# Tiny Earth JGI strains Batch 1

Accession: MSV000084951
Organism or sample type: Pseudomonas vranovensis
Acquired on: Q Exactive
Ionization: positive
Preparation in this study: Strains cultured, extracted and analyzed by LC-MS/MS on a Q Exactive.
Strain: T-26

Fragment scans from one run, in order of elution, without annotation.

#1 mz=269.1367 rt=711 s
95.983|1,104.993|6,109.886|1,111.118|1,118.837|2,
164.812|2,183.100|7,223.087|25,227.082|2,251.082|24,
255.077|8,269.137|100

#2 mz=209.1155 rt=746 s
57.071|3,70.066|14,76.071|2,81.071|2,95.086|5,
98.976|100,113.986|2,116.986|51,121.017|4,121.102|3,
121.831|2,128.111|2,132.056|2,134.997|5,149.133|4,
152.970|5,153.092|3,158.997|3,163.019|5,163.028|6,
164.052|3,173.133|2,176.990|4,177.007|19,177.018|2,
181.098|12,181.134|6,195.001|5,195.018|3,200.960|2,
209.117|13

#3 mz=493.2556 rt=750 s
57.071|10,69.071|2,70.066|15,71.086|8,81.071|3,
85.102|2,95.086|4,155.011|3,176.993|39,195.004|100,
195.139|4,252.196|2,269.040|3,299.259|61,339.251|4,
342.191|3,387.012|2,401.208|12,419.218|4,475.244|5,
493.256|92

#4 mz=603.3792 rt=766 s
56.966|3,70.066|16,78.094|2,85.908|2,86.097|2,
91.092|2,98.976|55,116.071|3,116.986|27,134.997|4,
155.864|2,178.157|2,185.085|16,203.096|20,209.085|3,
221.107|4,227.096|60,245.106|44,263.118|10,269.107|12,
287.117|100,305.128|77,313.206|16,325.384|2,373.226|4,
415.235|3,433.119|2,433.249|9,466.205|2,504.400|2,
534.196|2,541.031|2

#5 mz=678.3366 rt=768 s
66.089|4,70.066|67,83.100|3,86.097|5,111.117|3,
116.071|20,116.837|4,128.081|3,134.092|3,152.149|3,
183.150|74,211.145|70,229.155|4,258.063|50,299.021|4,
307.131|4,325.142|100,326.208|33,340.219|4,353.137|52,
372.449|4,563.273|4

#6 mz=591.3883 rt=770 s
70.066|88,86.097|4,139.087|2,183.150|2,222.160|22,
229.155|100,250.156|15,302.250|2,314.345|2,349.113|2

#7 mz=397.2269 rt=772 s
56.966|9,70.066|12,109.076|4,209.085|13,227.096|100,
245.107|52,269.107|2,379.216|8,397.227|9

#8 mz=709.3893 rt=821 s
152.032|12,170.043|28,237.146|4,366.189|100

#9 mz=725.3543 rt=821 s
70.066|19,81.983|4,118.932|4,140.002|7,161.147|4,
167.998|5,186.008|33,204.018|68,222.029|29,229.155|8,
295.157|5,320.154|19,333.062|21,338.165|19,364.143|5,
382.155|100,400.165|37,468.991|4,505.403|6,511.197|20,
529.208|24,622.997|5

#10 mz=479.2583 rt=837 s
57.071|4,69.071|3,71.086|4,81.071|4,95.086|10,
98.985|17,101.041|23,127.057|5,142.992|2,155.011|49,
176.843|2,181.007|4,199.018|22,254.048|4,255.044|100,
299.258|3,461.244|2,479.257|7

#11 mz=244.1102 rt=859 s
57.071|15,112.016|3,188.048|100,244.110|39

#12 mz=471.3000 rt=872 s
54.913|3,56.966|4,57.071|8,69.071|6,71.086|6,
95.086|6,98.976|72,116.987|35,137.028|4,144.102|4,
155.010|6,167.993|4,213.117|24,231.127|40,232.985|4,
255.127|72,273.138|26,299.259|100,315.149|43,328.782|5,
333.159|20,369.269|5,403.807|5

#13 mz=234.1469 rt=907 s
51.077|5,52.939|6,59.049|6,59.981|6,68.080|6,
72.972|7,84.120|7,138.970|7,187.977|10,205.989|13,
234.147|100

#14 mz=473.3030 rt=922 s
67.038|2,70.066|3,102.056|11,103.069|3,148.062|3,
206.046|81,211.207|4,212.201|4,268.264|100,335.304|19,
372.682|3,473.304|47

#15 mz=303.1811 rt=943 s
137.009|10,151.024|3,153.004|49,153.040|4,155.019|19,
167.020|6,169.035|7,171.014|99,172.014|4,185.030|8,
219.087|14,221.103|22,237.098|76,237.134|6,238.098|5,
285.171|12,303.181|100

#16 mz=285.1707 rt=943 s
137.009|11,153.004|46,155.019|20,171.014|100,219.087|10,
221.103|12,237.098|50,285.170|3

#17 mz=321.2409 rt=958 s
56.045|2,62.913|2,68.077|2,75.975|2,81.975|2,
84.037|2,124.919|2,151.024|3,153.040|5,167.019|4,
169.035|4,185.030|11,237.134|14,321.242|100

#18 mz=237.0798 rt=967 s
163.965|4,178.179|4,223.064|25,225.044|4,237.080|100

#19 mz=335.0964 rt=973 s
145.138|2,151.024|21,153.040|22,167.020|35,169.035|31,
185.030|46,219.124|8,235.118|9,237.134|74,253.129|13,
287.288|2,303.217|24,321.228|100,335.097|4

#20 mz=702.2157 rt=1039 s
73.048|85,75.027|4,91.058|75,149.045|17,167.056|25,
223.064|48,225.044|36,227.023|5,239.096|3,266.999|3,
268.979|8,281.051|10,283.031|5,285.010|76,297.083|10,
299.062|74,324.987|5,341.018|6,342.998|4,344.977|2,
355.071|100,359.029|60,371.102|25,373.081|4,429.090|27,
445.122|5

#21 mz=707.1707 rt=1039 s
72.082|3,73.048|14,91.041|3,98.971|3,148.854|3,
168.060|3,197.154|3,225.062|5,228.044|4,287.007|5,
301.060|4,357.068|6,385.654|4,436.252|4,455.435|4,
514.295|4,518.503|4,570.461|4,645.848|4,707.170|100

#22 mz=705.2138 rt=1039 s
73.048|100,74.047|17,91.058|98,92.058|6,93.055|7,
149.046|10,167.056|24,223.064|36,224.065|19,225.043|33,
225.062|18,226.043|7,227.041|8,285.010|45,286.010|40,
287.007|35,288.008|7,297.082|6,299.062|50,300.063|36,
301.060|18,302.059|9,355.071|47,356.071|65,357.067|61,
358.069|35,359.029|23,360.029|41,361.027|34,362.027|26,
372.102|17,373.100|16,374.103|10,430.089|13,431.088|8,
432.090|18

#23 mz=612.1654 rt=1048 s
51.014|2,59.961|3,61.041|3,69.040|2,73.048|84,
77.100|3,91.058|100,94.023|3,94.920|3,116.913|3,
127.089|3,147.023|3,149.045|36,167.056|67,239.096|4,
267.957|3,299.063|5,359.030|13,369.416|3,400.987|7,
412.870|3,418.997|7,431.826|3,448.730|3,461.939|3,
475.005|26,491.154|4,493.015|3,501.604|3,514.053|4

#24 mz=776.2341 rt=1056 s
73.048|45,91.058|42,149.045|9,167.056|21,223.064|27,
225.043|21,239.095|4,268.979|4,281.052|11,283.031|3,
285.010|52,297.083|11,299.062|72,341.018|6,344.977|4,
355.071|100,359.029|55,371.102|34,373.082|5,415.037|4,
429.090|23,445.121|4

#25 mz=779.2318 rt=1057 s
73.048|100,74.047|7,91.058|64,92.058|9,93.055|5,
99.138|5,149.045|8,167.056|21,214.909|5,223.064|29,
224.064|10,225.044|29,225.061|18,226.046|6,227.040|7,
285.011|39,286.011|29,287.007|28,288.008|7,299.063|48,
300.063|26,301.060|29,355.072|37,356.070|36,357.067|47,
358.069|35,359.029|26,360.030|25,361.029|29,362.028|16,
371.103|9,372.104|15,373.100|16,430.089|7,431.087|9,
481.101|5

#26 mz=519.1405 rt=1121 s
73.048|19,91.058|16,149.045|22,167.056|35,221.085|3,
225.043|7,239.095|9,281.052|14,283.032|8,299.062|100,
344.978|19,359.029|9,415.038|9

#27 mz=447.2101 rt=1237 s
98.976|3,256.965|8,274.976|18,292.987|3,351.129|6,
369.141|18,387.152|100,401.167|4,405.163|91,419.178|5,
423.174|5

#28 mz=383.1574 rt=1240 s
74.982|8,81.885|9,98.976|36,111.965|9,137.073|9,
170.089|9,221.967|11,234.961|11,314.155|11,323.226|51,
341.237|100,358.959|10,359.246|14,369.141|62

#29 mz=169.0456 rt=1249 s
70.066|5,104.932|3,106.944|2,106.948|6,113.019|3,
122.943|9,127.035|3,136.954|3,136.958|4,137.019|26,
140.953|2,144.998|4,154.942|2,154.965|2,155.030|100

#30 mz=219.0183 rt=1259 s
56.966|3,59.943|2,70.101|3,71.993|2,77.039|5,
81.071|3,82.934|3,95.050|24,98.976|35,116.987|18,
120.081|4,122.942|10,131.002|3,132.959|5,134.997|4,
141.001|24,154.968|19,155.082|3,168.949|5,172.979|14,
172.986|3,173.013|3,175.002|16,177.007|4,186.959|4,
187.002|11,189.017|12,190.997|26,194.774|3,201.017|3,
205.012|100

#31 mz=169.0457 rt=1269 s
70.066|22,81.071|3,95.086|3,98.976|2,104.964|8,
106.944|3,109.065|2,113.019|2,118.979|3,122.943|5,
127.035|4,136.954|6,137.019|27,141.103|4,144.998|11,
154.965|3,155.030|100,169.045|4

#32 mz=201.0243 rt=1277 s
108.045|3,130.982|10,144.998|93,158.964|4,164.953|3,
168.998|27,187.009|100
